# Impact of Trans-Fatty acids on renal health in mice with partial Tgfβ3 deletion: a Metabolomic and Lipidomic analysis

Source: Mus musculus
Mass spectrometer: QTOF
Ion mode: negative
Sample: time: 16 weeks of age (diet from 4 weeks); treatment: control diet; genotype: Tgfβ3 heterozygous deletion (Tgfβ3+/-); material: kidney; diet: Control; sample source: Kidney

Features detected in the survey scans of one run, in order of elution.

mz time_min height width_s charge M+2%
130.889 0.61 2.5e3 4 - -
305.863 0.61 1.7e3 6 - -
171.875 0.61 1.3e3 5 - -
218.869 0.63 5.4e3 5 - -
174.878 0.63 4.0e3 5 - -
453.788 0.63 4.0e3 3 - -
263.866 0.63 3.9e3 5 - -
100.953 0.63 3.9e3 6 - -
262.859 0.63 3.8e3 5 - -
408.789 0.63 3.3e3 5 - -
144.943 0.63 2.8e3 6 - -
117.000 0.63 2.7e3 4 - -
70.999 0.63 2.3e3 4 - -
288.936 0.63 2.1e3 4 - -
421.837 0.63 2.1e3 3 - -
334.864 0.63 2.0e3 3 - -
455.790 0.63 1.4e3 4 - -
322.884 0.63 1.4e3 5 - -
189.932 0.65 3.6e3 5 - -
104.929 0.65 2.6e3 4 - -
188.933 0.65 2.1e3 7 - -
369.014 0.65 1.8e3 5 - -
57.962 0.65 1.1e3 4 - -
258.915 0.66 4.5e3 3 - -
226.965 0.66 3.6e3 3 - -
520.911 0.66 3.5e3 8 - -
317.147 0.66 2.0e3 6 - -
294.955 0.66 1.7e3 6 - -
138.056 0.70 3.9e3 7 - -
275.107 0.71 3.8e3 4 - -
378.081 0.71 3.4e3 7 - -
341.084 0.71 2.9e3 6 - -
321.130 0.71 1.9e3 12 - -
394.053 0.71 1.8e3 6 - -
430.044 0.73 5.1e3 4 - -
281.035 0.73 5.0e3 5 - -
418.027 0.73 4.7e3 6 - -
175.024 0.73 4.5e3 6 - -
95.934 0.73 4.4e3 5 - -
303.920 0.73 4.3e3 5 - -
